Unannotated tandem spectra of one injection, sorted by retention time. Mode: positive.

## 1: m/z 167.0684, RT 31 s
mz,intensity
102.972,122
103.051,59
107.048,53
111.047,55
120.080,999
121.064,61
121.084,340
134.024,70
135.047,55
141.053,57
149.054,76
151.040,80
157.046,87
167.070,946

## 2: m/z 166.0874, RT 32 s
mz,intensity
120.080,999
166.085,349

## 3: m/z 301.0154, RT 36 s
mz,intensity
157.083,49
184.073,79
185.077,76
186.091,260
204.039,44
205.028,42
211.105,92
221.058,999
222.063,307
223.055,146
255.073,46
285.137,47
299.145,68
301.016,83

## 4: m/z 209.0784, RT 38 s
mz,intensity
87.036,95
89.058,172
102.029,86
133.045,89
167.072,83
168.066,118
177.041,83
179.068,137
184.973,105
189.057,185
190.058,95
193.066,92
201.044,89
209.075,999

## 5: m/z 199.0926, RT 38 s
mz,intensity
98.065,95
121.069,104
135.080,230
139.076,98
151.056,84
151.078,95
155.073,78
156.088,78
163.079,126
172.100,78
176.054,115
181.086,137
187.062,92
199.096,999

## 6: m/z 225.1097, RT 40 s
mz,intensity
82.039,88
95.045,85
99.045,91
111.116,91
125.069,106
128.028,118
132.060,100
145.042,100
154.938,82
157.089,97
163.055,82
180.066,128
213.983,134
225.109,999

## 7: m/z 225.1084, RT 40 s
mz,intensity
114.045,46
123.082,51
154.042,64
167.008,47
179.062,46
181.053,74
188.069,54
202.026,49
205.058,54
206.080,59
208.976,46
209.152,49
217.045,81
225.111,999

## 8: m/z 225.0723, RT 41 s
mz,intensity
87.029,95
107.944,114
125.027,180
149.001,151
151.011,151
154.997,123
159.117,95
167.069,156
190.045,118
197.033,104
207.137,123
208.099,208
223.104,99
225.073,999

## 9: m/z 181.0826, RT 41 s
mz,intensity
91.054,75
99.045,69
111.046,75
111.966,78
124.066,81
134.041,100
135.083,97
137.058,100
139.007,85
149.057,94
159.968,122
160.043,85
173.015,78
181.083,999

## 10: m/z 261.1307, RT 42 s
mz,intensity
95.049,51
98.057,51
123.017,57
127.070,53
167.019,57
167.122,61
174.060,51
178.011,59
185.077,76
209.079,57
209.152,53
229.114,53
242.131,53
261.132,999

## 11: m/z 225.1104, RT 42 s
mz,intensity
110.972,58
116.986,42
146.070,54
173.011,50
188.086,64
189.086,69
195.070,39
199.999,66
203.036,71
207.134,56
208.036,50
210.985,42
219.001,89
225.107,999

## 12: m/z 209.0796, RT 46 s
mz,intensity
85.033,112
101.052,64
115.034,75
124.045,80
163.078,69
167.071,72
168.038,61
169.011,99
169.045,99
173.063,85
178.087,67
191.041,69
191.101,72
209.079,999

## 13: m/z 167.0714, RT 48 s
mz,intensity
84.959,73
107.083,70
118.048,185
121.026,99
121.975,115
125.059,153
131.002,80
131.973,102
149.029,95
149.060,150
149.094,115
150.090,111
153.028,76
167.071,999

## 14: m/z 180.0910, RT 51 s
mz,intensity
127.009,76
133.027,55
137.046,42
143.107,81
144.062,74
145.066,45
151.072,46
155.037,53
162.085,129
166.071,46
168.076,45
171.085,999
180.091,717

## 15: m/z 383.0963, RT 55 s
mz,intensity
181.086,285
183.097,252
200.065,87
221.043,103
221.075,198
223.093,223
224.063,90
225.111,999
226.104,116
227.089,108
281.116,87
301.128,92
365.117,100
383.096,693

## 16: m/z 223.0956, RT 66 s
mz,intensity
95.052,61
125.054,45
141.009,47
149.099,53
159.058,41
167.043,43
181.091,45
186.080,41
205.076,41
205.101,51
205.122,90
206.080,43
207.103,114
223.093,999

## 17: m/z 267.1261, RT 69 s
mz,intensity
81.068,116
100.047,102
138.051,99
161.027,112
176.076,85
183.069,112
195.122,92
203.064,102
223.107,82
230.119,112
245.009,129
247.047,180
253.144,116
267.124,999

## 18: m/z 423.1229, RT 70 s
mz,intensity
139.038,756
147.045,148
165.054,131
181.083,135
200.037,131
204.125,141
223.091,556
225.111,999
227.091,181
253.104,131
265.067,194
291.086,772
292.086,131
333.056,115

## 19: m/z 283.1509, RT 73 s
mz,intensity
81.073,108
142.937,85
161.057,111
183.104,118
194.115,108
198.066,108
201.080,95
213.034,114
223.069,108
227.255,85
236.064,134
247.048,82
257.066,118
283.153,999

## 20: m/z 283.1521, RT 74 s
mz,intensity
84.047,85
99.044,73
121.058,82
138.063,76
168.057,91
173.128,94
175.109,76
176.971,82
180.031,76
202.096,73
217.079,91
235.094,73
243.081,88
283.152,999

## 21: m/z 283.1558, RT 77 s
mz,intensity
87.043,828
120.088,799
131.068,771
136.933,799
137.107,713
139.037,999
149.101,856
153.060,742
155.036,771
161.020,942
163.022,771
251.067,713
253.096,713
257.071,828

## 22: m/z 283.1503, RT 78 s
mz,intensity
116.068,69
159.031,97
202.082,72
224.102,83
224.985,94
233.071,132
236.070,92
239.034,72
247.056,66
247.101,74
257.063,112
275.079,117
281.134,92
283.152,999

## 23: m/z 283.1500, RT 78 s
mz,intensity
117.041,79
119.049,67
143.142,74
169.098,61
173.096,69
177.148,87
179.094,82
191.061,69
199.078,97
239.152,72
257.066,64
261.069,133
281.152,77
283.152,999

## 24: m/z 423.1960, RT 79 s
mz,intensity
139.038,149
147.043,49
165.052,100
223.094,999
224.101,111
225.109,637
291.086,223

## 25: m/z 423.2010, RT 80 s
mz,intensity
123.049,66
139.041,90
147.046,40
223.095,999
224.097,77
225.109,373
291.086,314

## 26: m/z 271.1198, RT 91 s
mz,intensity
99.090,98
151.012,73
165.983,70
191.106,76
192.025,73
197.064,81
209.075,70
211.025,84
235.141,70
240.070,92
241.000,81
251.049,98
254.095,73
271.118,999

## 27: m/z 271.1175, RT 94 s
mz,intensity
109.100,78
125.024,104
129.074,85
167.068,95
176.971,91
177.042,75
200.098,124
201.010,78
201.043,98
214.044,82
228.099,124
237.020,78
253.102,166
271.116,999

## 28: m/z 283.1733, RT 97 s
mz,intensity
81.066,84
89.058,999
91.077,94
121.098,115
123.079,136
133.087,806
134.089,157
177.113,403
179.041,86
195.124,107
233.055,89
239.142,188
281.099,123
283.170,955

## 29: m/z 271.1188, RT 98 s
mz,intensity
97.068,65
123.078,65
149.070,80
166.042,92
179.066,70
200.118,113
209.060,63
212.072,58
219.060,80
228.111,212
243.072,68
249.039,63
258.041,58
271.118,999

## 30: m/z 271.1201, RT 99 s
mz,intensity
131.075,69
147.081,71
155.088,62
167.045,73
169.048,84
184.064,86
188.995,73
212.067,137
228.121,223
229.117,71
234.147,64
237.218,71
258.067,66
271.117,999

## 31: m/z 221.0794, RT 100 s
mz,intensity
85.066,51
115.023,97
154.053,54
161.110,74
163.071,56
163.094,82
168.074,54
179.106,61
181.046,64
202.040,56
203.081,74
210.037,90
219.012,79
221.080,999

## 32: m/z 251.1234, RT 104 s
mz,intensity
89.061,67
108.956,42
147.034,42
158.142,45
165.114,81
189.090,59
193.122,42
197.115,44
202.051,71
217.122,45
218.082,85
220.040,45
249.083,57
251.126,999

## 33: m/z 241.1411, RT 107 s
mz,intensity
97.068,105
99.037,89
121.097,102
127.075,99
140.052,132
165.097,86
167.071,96
183.106,142
205.123,96
223.097,145
223.144,96
238.148,102
239.087,86
241.145,999

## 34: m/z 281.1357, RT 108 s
mz,intensity
143.055,146
178.078,142
179.103,112
182.049,125
209.098,155
211.054,129
218.976,116
238.122,108
247.130,138
259.061,202
268.071,185
269.070,125
277.085,116
281.135,999

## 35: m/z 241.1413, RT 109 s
mz,intensity
79.052,76
102.092,76
121.067,89
121.101,95
143.104,95
167.072,70
168.995,76
182.054,65
207.131,111
209.044,79
213.118,76
223.099,70
234.097,95
241.142,999

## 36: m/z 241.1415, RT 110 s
mz,intensity
81.072,73
99.044,120
102.081,100
105.069,91
107.083,76
125.058,91
157.085,79
158.968,76
160.054,82
169.087,103
177.135,88
223.133,82
225.120,94
241.140,999

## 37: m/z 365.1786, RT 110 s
mz,intensity
153.059,88
168.074,67
185.082,253
211.055,74
221.071,69
292.095,71
302.094,69
324.212,102
340.146,84
347.165,437
348.183,67
363.137,72
363.163,145
365.179,999

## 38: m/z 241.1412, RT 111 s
mz,intensity
137.099,90
153.052,120
181.085,168
184.984,87
187.072,84
203.059,93
207.104,90
207.124,84
222.077,87
223.018,96
225.047,87
229.208,84
230.083,84
241.142,999

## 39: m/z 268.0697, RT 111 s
mz,intensity
84.959,637
93.068,809
120.087,448
126.091,430
143.086,465
153.021,603
169.091,517
171.047,500
197.064,448
209.081,534
227.988,568
231.115,534
249.077,999
256.091,568

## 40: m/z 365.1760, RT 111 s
mz,intensity
161.031,80
167.069,145
184.092,75
185.081,156
191.174,78
199.073,161
233.064,158
237.073,114
261.065,106
276.084,78
324.203,241
347.167,581
363.160,184
365.177,999

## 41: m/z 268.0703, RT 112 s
mz,intensity
81.074,315
121.042,277
139.037,246
169.041,231
179.105,215
193.122,238
194.157,246
225.083,269
247.096,300
249.075,315
251.102,246
259.073,522
262.068,269
268.072,999

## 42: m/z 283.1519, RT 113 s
mz,intensity
89.058,83
99.054,111
114.056,105
125.066,92
133.111,99
155.087,99
173.052,102
225.104,92
236.069,86
239.149,92
247.135,120
263.094,96
265.145,117
283.154,999

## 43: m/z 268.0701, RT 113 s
mz,intensity
109.069,424
123.039,484
154.096,393
167.056,681
170.054,409
175.074,409
208.025,500
209.079,757
209.117,439
228.087,515
233.121,999
249.070,847
249.148,590
251.126,515

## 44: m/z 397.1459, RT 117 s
mz,intensity
85.029,73
153.053,42
179.028,50
209.079,330
210.085,76
211.092,59
234.082,124
235.081,42
241.108,62
268.073,57
294.034,53
301.105,60
371.030,60
397.148,999

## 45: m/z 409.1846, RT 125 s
mz,intensity
124.037,28
184.068,18
209.079,55
219.110,19
223.090,60
241.136,23
242.150,25
251.129,34
253.065,20
281.098,31
365.150,39
368.225,20
391.196,61
409.185,999

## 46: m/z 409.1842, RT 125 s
mz,intensity
85.032,21
193.081,22
209.076,126
218.080,22
223.095,85
225.047,22
225.096,22
237.115,23
271.100,28
309.671,24
365.152,52
368.228,21
391.194,140
409.185,999

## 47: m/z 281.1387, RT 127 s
mz,intensity
109.067,583
155.035,624
161.027,687
167.068,583
194.037,999
211.051,770
231.054,687
236.792,791
251.123,853
259.028,624
264.165,708
268.068,749
271.100,666
279.129,978

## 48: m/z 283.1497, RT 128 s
mz,intensity
111.050,43
131.080,43
133.086,47
151.042,40
173.095,72
183.101,51
199.081,42
231.138,59
241.021,73
265.141,210
266.142,64
267.163,67
281.135,125
283.151,999

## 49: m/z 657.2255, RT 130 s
mz,intensity
156.010,247
271.033,999
272.035,163
273.029,60
409.182,48

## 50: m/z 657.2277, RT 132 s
mz,intensity
81.034,76
156.011,404
185.091,55
195.098,61
269.132,61
271.033,999
272.034,101
273.025,96
325.162,79
397.186,59
399.201,57
401.157,58
409.186,88
572.614,62

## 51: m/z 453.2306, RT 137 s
mz,intensity
87.040,45
163.107,40
177.052,40
225.113,77
253.143,70
267.158,55
289.104,59
364.157,54
435.222,359
436.216,40
451.171,47
451.217,330
451.258,59
453.231,999

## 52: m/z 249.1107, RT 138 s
mz,intensity
85.012,176
93.069,182
153.097,176
155.051,170
163.110,226
189.023,189
200.067,176
203.058,182
217.097,239
221.119,182
225.087,182
230.138,182
246.050,182
249.108,999

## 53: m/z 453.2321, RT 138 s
mz,intensity
143.084,52
161.057,37
216.066,46
225.106,115
239.124,38
251.130,52
265.100,57
269.143,43
281.133,40
283.156,39
435.219,218
436.222,43
451.213,470
453.230,999

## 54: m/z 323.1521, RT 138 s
mz,intensity
97.027,375
97.064,416
125.042,527
147.048,375
180.047,402
185.082,430
189.086,694
193.083,749
193.140,707
216.064,416
232.130,458
236.080,472
285.104,680
321.130,999

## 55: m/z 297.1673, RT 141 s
mz,intensity
99.041,112
149.059,186
151.038,152
155.107,173
157.063,115
181.052,135
187.073,166
245.115,193
250.076,119
279.125,115
281.103,132
295.120,119
295.147,230
297.167,999

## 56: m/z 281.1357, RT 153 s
mz,intensity
99.045,75
123.039,57
139.036,71
143.087,38
157.101,48
160.071,47
165.084,54
191.108,38
192.102,47
247.134,47
263.124,66
263.169,50
265.144,67
281.136,999

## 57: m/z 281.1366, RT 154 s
mz,intensity
95.048,93
123.040,72
125.060,70
155.107,114
165.095,112
183.102,59
209.092,58
211.078,89
219.116,62
259.085,73
264.158,73
265.138,103
269.062,53
281.136,999

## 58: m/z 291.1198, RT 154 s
mz,intensity
123.080,55
147.116,55
160.081,53
169.082,81
177.121,71
180.074,61
191.142,106
207.121,50
208.811,88
209.131,86
211.998,50
231.100,55
231.140,58
291.118,999

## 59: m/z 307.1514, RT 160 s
mz,intensity
115.067,36
124.089,55
141.090,44
176.087,38
187.004,44
203.089,35
233.107,53
243.977,37
249.109,36
265.073,47
289.143,42
298.146,36
305.133,53
307.153,999

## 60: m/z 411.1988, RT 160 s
mz,intensity
97.061,31
127.106,30
131.104,32
181.050,34
212.103,33
235.097,36
241.075,34
251.127,32
265.068,33
266.123,32
367.167,41
391.208,53
409.220,218
411.199,999

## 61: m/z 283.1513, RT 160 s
mz,intensity
80.020,92
99.045,95
123.042,999
167.063,97
167.103,114
183.104,115
223.100,106
225.105,224
247.135,121
249.150,105
263.128,97
265.146,205
281.140,101
283.152,755

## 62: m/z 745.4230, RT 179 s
mz,intensity
109.103,8
119.081,7
135.116,11
167.071,7
175.148,11
193.159,26
209.149,13
211.169,141
212.170,25
373.220,30
724.407,7
741.464,9
742.465,15
745.420,999

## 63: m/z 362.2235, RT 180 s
mz,intensity
80.054,120
89.060,999
102.067,328
111.073,85
121.064,63
124.081,194
133.085,829
134.082,68
146.094,291
155.099,313
168.108,121
177.111,497
199.125,173
221.142,178

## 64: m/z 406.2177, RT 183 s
mz,intensity
89.059,52
133.088,26
144.075,27
166.091,42
177.113,62
188.102,34
210.116,19
232.134,26
369.204,16
395.229,30
395.723,21
403.708,134
404.223,22
406.216,999

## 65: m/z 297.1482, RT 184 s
mz,intensity
107.050,502
133.066,999
133.102,370
135.084,224
177.090,365
191.106,506
211.094,278
219.088,255
221.091,283
233.121,246
237.093,484
279.157,516
295.152,561
295.225,233

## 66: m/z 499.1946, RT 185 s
mz,intensity
137.096,80
181.044,99
198.129,85
221.115,78
257.028,71
260.100,64
281.057,90
321.061,66
471.252,69
496.251,73
497.178,163
497.216,119
497.275,204
499.196,999

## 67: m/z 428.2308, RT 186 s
mz,intensity
89.060,68
127.079,22
133.084,42
144.073,32
177.113,27
188.102,27
210.118,44
232.128,30
417.242,27
417.739,22
425.224,36
425.725,82
426.218,28
428.230,999

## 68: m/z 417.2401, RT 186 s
mz,intensity
86.098,104
87.042,123
89.059,999
133.085,879
144.077,535
166.090,691
167.071,370
177.112,392
188.103,122
199.122,159
210.117,294
221.140,127
284.160,110
417.240,150

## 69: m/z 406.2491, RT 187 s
mz,intensity
80.055,137
89.060,753
102.066,185
124.080,277
131.072,94
133.084,999
146.093,135
151.072,93
153.056,70
155.098,150
164.103,82
177.113,783
199.126,203
203.127,61

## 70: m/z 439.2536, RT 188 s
mz,intensity
89.059,999
133.085,872
144.077,472
166.090,434
177.112,777
188.102,273
199.127,171
210.116,324
221.139,269
232.128,138
249.116,94
254.139,113
437.244,333
439.248,241

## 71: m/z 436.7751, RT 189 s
mz,intensity
89.060,954
102.067,321
124.081,261
133.084,999
134.091,174
144.072,265
155.100,289
166.090,363
177.110,576
188.102,326
210.119,339
221.142,232
434.232,178
435.234,582

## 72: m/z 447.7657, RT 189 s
mz,intensity
89.059,708
133.085,999
135.081,213
144.075,317
145.015,288
166.092,608
177.111,530
188.104,773
210.117,701
232.127,369
425.223,252
428.275,204
439.252,466
439.756,233

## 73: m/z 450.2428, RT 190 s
mz,intensity
89.058,66
133.083,64
144.079,55
166.090,76
188.103,61
210.113,36
225.119,38
254.143,38
435.243,36
439.255,107
447.237,146
447.739,195
448.246,94
450.244,999

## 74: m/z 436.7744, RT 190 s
mz,intensity
89.058,679
90.063,141
124.079,148
133.087,604
144.077,354
149.098,175
155.099,228
166.090,216
177.112,594
188.103,398
199.128,340
205.083,136
434.222,204
435.233,999

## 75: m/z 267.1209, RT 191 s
mz,intensity
95.048,128
101.057,91
109.067,98
131.083,95
133.100,79
136.090,72
142.072,77
151.072,98
177.050,74
186.064,79
249.121,70
251.166,72
265.152,105
267.119,999

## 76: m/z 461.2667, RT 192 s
mz,intensity
89.059,832
133.086,999
144.075,483
155.100,151
166.088,584
177.111,682
188.102,362
199.125,235
210.116,474
221.141,405
232.128,210
254.142,166
265.168,120
461.266,148

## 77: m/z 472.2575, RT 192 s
mz,intensity
89.061,32
133.085,39
144.076,46
166.091,43
177.113,30
188.104,42
210.114,23
232.130,25
254.142,34
469.245,110
469.750,96
470.251,38
470.278,33
472.256,999

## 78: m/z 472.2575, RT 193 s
mz,intensity
89.060,74
133.088,83
166.088,40
177.110,47
188.100,92
210.118,37
232.132,43
254.141,32
461.266,89
461.771,45
469.250,221
469.755,76
470.247,58
472.257,999

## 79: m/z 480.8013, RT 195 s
mz,intensity
89.059,931
133.086,999
144.077,190
155.098,220
177.113,369
188.102,173
210.111,125
221.139,266
243.153,192
254.141,140
265.143,123
265.165,118
479.258,644
480.800,140

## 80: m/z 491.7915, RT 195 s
mz,intensity
89.059,833
124.082,394
133.085,999
144.075,792
166.091,681
177.115,485
188.108,570
210.116,707
221.142,242
232.127,474
254.141,333
276.153,641
483.278,848
483.789,480

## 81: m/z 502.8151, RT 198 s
mz,intensity
89.060,999
124.079,187
133.085,965
144.077,184
166.090,711
177.111,661
188.104,559
199.128,163
210.115,431
221.138,223
232.130,295
243.152,237
265.166,166
277.142,173

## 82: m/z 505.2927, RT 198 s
mz,intensity
89.059,881
102.068,114
133.085,999
144.077,611
166.090,748
177.111,816
188.103,788
199.128,137
210.119,518
221.136,230
232.126,253
243.152,241
249.148,163
281.169,123

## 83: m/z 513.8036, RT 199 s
mz,intensity
87.048,167
89.060,607
102.067,160
124.079,251
133.084,999
151.114,141
155.101,211
175.148,143
177.112,367
199.124,339
211.169,373
505.796,223
511.250,192
511.294,148

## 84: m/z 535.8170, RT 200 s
mz,intensity
89.058,393
133.085,630
144.078,251
166.089,289
177.110,482
188.103,445
210.108,297
221.131,390
254.145,237
298.171,211
527.305,716
527.825,451
533.376,257
535.812,999

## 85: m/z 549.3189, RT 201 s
mz,intensity
89.058,519
133.085,999
144.074,172
166.090,410
177.111,516
188.102,350
199.127,125
210.113,280
221.139,300
232.130,339
254.143,286
325.170,109
547.244,150
547.287,136

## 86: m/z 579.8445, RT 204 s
mz,intensity
89.059,336
133.087,500
144.075,489
177.105,329
184.073,872
188.102,438
210.114,481
298.169,456
571.331,789
571.836,684
577.290,409
577.329,470
578.297,286
579.842,999

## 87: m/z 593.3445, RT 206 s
mz,intensity
89.059,829
133.085,999
144.077,427
166.089,289
177.111,495
188.102,532
210.117,480
221.137,283
232.130,405
276.155,219
283.171,239
307.170,382
591.320,219
593.348,515

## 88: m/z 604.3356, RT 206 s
mz,intensity
89.059,50
133.085,28
177.111,60
188.108,33
210.117,23
232.128,29
298.175,26
593.347,54
593.842,42
601.325,73
601.855,140
602.328,60
602.351,69
604.336,999

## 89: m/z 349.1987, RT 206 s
mz,intensity
91.061,28
107.048,29
127.065,29
135.081,33
149.097,35
173.062,30
195.100,28
199.109,39
213.152,33
305.162,30
313.159,35
331.195,42
347.181,48
349.199,999

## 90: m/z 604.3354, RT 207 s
mz,intensity
80.054,22
89.060,33
133.084,65
177.113,30
188.107,19
232.124,26
365.189,18
412.170,21
593.351,44
593.836,61
601.331,36
601.846,147
602.362,92
604.337,999

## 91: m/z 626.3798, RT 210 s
mz,intensity
89.059,122
133.085,217
155.099,51
177.110,218
184.073,55
199.129,56
212.139,41
221.136,141
243.151,83
541.005,85
559.017,52
622.023,59
623.033,999
624.032,249
